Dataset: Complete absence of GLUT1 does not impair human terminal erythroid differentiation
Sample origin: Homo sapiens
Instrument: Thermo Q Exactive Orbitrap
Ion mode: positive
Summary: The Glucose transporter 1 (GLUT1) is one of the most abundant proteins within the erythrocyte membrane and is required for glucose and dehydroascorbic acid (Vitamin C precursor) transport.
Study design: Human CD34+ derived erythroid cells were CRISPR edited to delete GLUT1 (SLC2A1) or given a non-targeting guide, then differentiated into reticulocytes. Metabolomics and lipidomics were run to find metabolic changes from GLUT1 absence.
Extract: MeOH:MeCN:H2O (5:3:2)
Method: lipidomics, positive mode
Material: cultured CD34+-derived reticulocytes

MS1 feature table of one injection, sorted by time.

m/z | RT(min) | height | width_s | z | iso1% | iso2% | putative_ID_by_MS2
806.567 | 2.89 | 4.1e7 | 5 | 1 | 51 | - |
732.552 | 2.89 | 4.0e7 | 5 | 1 | 45 | - |
864.620 | 2.89 | 1.3e7 | 5 | 1 | 54 | - |
729.589 | 2.89 | 1.2e7 | 5 | - | - | - | SM 36:2;O2, C41H81N2O6P [M+H]+
840.573 | 2.89 | 6.6e6 | 5 | 1 | 50 | - |
764.521 | 2.89 | 6.3e6 | 6 | 1 | 47 | - |
832.583 | 2.89 | 5.4e6 | 5 | 1 | 52 | - |
770.567 | 2.89 | 2.4e6 | 5 | 1 | 45 | - |
890.635 | 2.89 | 1.7e6 | 5 | - | - | - |
794.566 | 2.89 | 1.4e6 | 5 | 1 | 49 | - | C45H81NO8P+
740.556 | 2.89 | 1.1e6 | 5 | - | - | - | PC O-34:4, C42H78NO7P [M+H]+
754.534 | 2.89 | 1.0e6 | 5 | 1 | 43 | - |
1252.841 | 2.89 | 1.0e6 | 4 | - | - | - |
714.505 | 2.89 | 1.0e6 | 5 | 1 | 40 | - |
828.549 | 2.89 | 9.1e5 | 4 | - | - | - |
369.351 | 2.89 | 6.4e5 | 5 | - | - | - |
1249.823 | 2.89 | 6.4e5 | 6 | 1 | 83 | - |
856.583 | 2.89 | 6.2e5 | 6 | 1 | 45 | - | PC 42:9, C50H82NO8P [M+H]+
862.554 | 2.89 | 5.8e5 | 5 | 1 | 46 | - |
1208.794 | 2.89 | 4.6e5 | 8 | 1 | 81 | - |
786.504 | 2.89 | 3.5e5 | 5 | - | - | - |
770.513 | 2.89 | 3.2e5 | 6 | - | - | - |
429.372 | 2.89 | 3.1e5 | 5 | - | - | - |
812.618 | 2.89 | 2.2e5 | 9 | - | - | - |
782.567 | 2.91 | 2.8e8 | 4 | 1 | 49 | - |
840.620 | 2.91 | 2.9e7 | 5 | 1 | 54 | - |
804.549 | 2.91 | 5.9e6 | 5 | 1 | 40 | - | C46H79NO8P+
820.523 | 2.91 | 2.0e6 | 4 | 1 | 41 | - | C42H81KNNaO8P+
1210.809 | 2.91 | 1.8e6 | 5 | 1 | 80 | - |
720.552 | 2.91 | 1.5e6 | 4 | - | - | - | PC 31:0, C39H78NO8P [M+H]+
717.589 | 2.91 | 1.0e6 | 4 | - | - | - |
195.639 | 2.91 | 4.3e5 | 4 | 2 | 42 | - |
1226.805 | 2.91 | 4.0e5 | 6 | 1 | 79 | - |
899.682 | 2.91 | 2.4e5 | 6 | - | - | - |
758.568 | 2.93 | 2.2e8 | 5 | 1 | 47 | - | PC 34:2, C42H80NO8P [M+H]+
808.582 | 2.93 | 4.3e7 | 6 | 1 | 50 | - |
816.620 | 2.93 | 1.9e7 | 5 | 1 | 48 | - |
790.535 | 2.93 | 2.5e6 | 6 | 1 | 51 | - |
796.523 | 2.93 | 1.4e6 | 5 | - | - | - |
858.598 | 2.93 | 9.4e5 | 6 | 1 | 55 | - |
740.521 | 2.95 | 5.6e7 | 5 | 1 | 44 | 12 |
842.634 | 2.95 | 1.4e7 | 5 | 1 | 51 | 14 |
746.568 | 2.95 | 6.5e6 | 5 | 1 | 40 | - |
866.634 | 2.95 | 4.0e6 | 8 | 1 | 53 | - |
716.521 | 2.95 | 4.0e6 | 4 | 1 | 40 | - | C39H75NO8P+
787.592 | 2.95 | 2.8e6 | 5 | - | - | - |
762.503 | 2.95 | 1.3e6 | 6 | 1 | 53 | - |
790.572 | 2.95 | 1.2e6 | 6 | 1 | 54 | - |
892.649 | 2.95 | 6.9e5 | 6 | 1 | 66 | - |
823.541 | 2.95 | 3.5e5 | 5 | - | - | - |
820.580 | 2.95 | 2.4e5 | 5 | - | - | - |
766.536 | 2.97 | 3.5e7 | 5 | 1 | 47 | - |
766.572 | 2.97 | 1.4e7 | 4 | 1 | 50 | - |
796.582 | 2.97 | 8.2e6 | 6 | 1 | 52 | 17 | C45H83NO8P+
772.582 | 2.97 | 5.9e6 | 5 | 1 | 46 | - | C43H83NO8P+
834.598 | 2.97 | 4.7e6 | 8 | 1 | 56 | - | PC 40:6, C48H84NO8P [M+H]+
748.526 | 2.97 | 2.3e6 | 6 | 1 | 46 | - |
824.625 | 2.97 | 1.8e6 | 4 | - | - | - |
718.573 | 2.97 | 1.6e6 | 4 | 1 | 48 | - | PC O-32:1, C40H80NO7P [M+H]+
860.614 | 2.97 | 1.4e6 | 5 | 1 | 52 | - |
854.635 | 2.97 | 1.3e6 | 6 | - | - | - |
788.517 | 2.97 | 1.1e6 | 4 | - | - | - |
816.552 | 2.97 | 9.2e5 | 5 | 1 | 47 | - |
876.656 | 2.97 | 5.6e5 | 5 | 1 | 52 | - |
784.646 | 2.97 | 4.3e5 | 5 | - | - | - |
831.637 | 2.97 | 3.6e5 | 9 | - | - | - |
536.164 | 2.99 | 4.4e7 | 5 | - | - | - |
768.587 | 2.99 | 4.0e7 | 4 | 1 | 49 | 15 |
734.568 | 2.99 | 3.3e7 | 5 | 1 | 46 | - |
792.588 | 2.99 | 1.5e7 | 5 | 1 | 49 | - | PC O-38:6, C46H82NO7P [M+H]+
538.162 | 2.99 | 1.4e7 | 5 | - | - | - |
744.589 | 2.99 | 6.2e6 | 8 | 1 | 42 | - |
818.602 | 2.99 | 3.9e6 | 5 | 1 | 50 | - | PC O-40:7, C48H84NO7P [M+H]+
731.604 | 2.99 | 3.3e6 | 5 | 1 | 46 | - |
826.641 | 2.99 | 3.2e6 | 5 | 1 | 53 | 18 |
742.573 | 2.99 | 3.2e6 | 5 | 1 | 41 | - |
850.641 | 2.99 | 1.3e6 | 5 | 1 | 55 | - |
802.641 | 2.99 | 5.3e5 | 8 | - | - | - |
807.636 | 2.99 | 5.1e5 | 5 | 1 | 49 | - |
760.583 | 3.01 | 3.1e8 | 5 | 1 | 47 | 12 | C42H82NO8P [M+H]+
794.603 | 3.01 | 8.1e7 | 5 | 1 | 52 | - |
818.636 | 3.01 | 2.2e7 | 6 | 1 | 52 | - |
724.526 | 3.01 | 1.3e7 | 4 | 1 | 46 | 11 | C41H75NO7P+
852.656 | 3.01 | 6.3e6 | 5 | 1 | 58 | - |
792.551 | 3.01 | 4.3e6 | 6 | 1 | 49 | - |
184.073 | 3.01 | 2.3e6 | 14 | - | - | - | C5H15NO4P+
774.541 | 3.01 | 1.9e6 | 5 | 1 | 47 | - | C45H77NO7P+
816.586 | 3.01 | 1.8e6 | 6 | 1 | 51 | - |
754.536 | 3.01 | 9.8e5 | 4 | 1 | 36 | - |
799.542 | 3.01 | 9.0e5 | 4 | - | - | - |
190.143 | 3.01 | 4.6e5 | 8 | - | - | - |
810.598 | 3.03 | 8.1e7 | 6 | 1 | 52 | 21 | PC 38:4, C46H84NO8P [M+H]+
786.598 | 3.03 | 6.0e7 | 5 | 1 | 49 | - |
1194.815 | 3.03 | 5.0e7 | 4 | 1 | 83 | 35 |
750.541 | 3.03 | 2.2e7 | 5 | 1 | 47 | - |
868.651 | 3.03 | 9.6e6 | 5 | 1 | 54 | 17 |
844.652 | 3.03 | 6.7e6 | 4 | 1 | 51 | - |
836.614 | 3.03 | 6.0e6 | 5 | 1 | 55 | - |
718.537 | 3.03 | 5.3e6 | 4 | 1 | 44 | - |
783.636 | 3.03 | 2.3e6 | 5 | - | - | - |
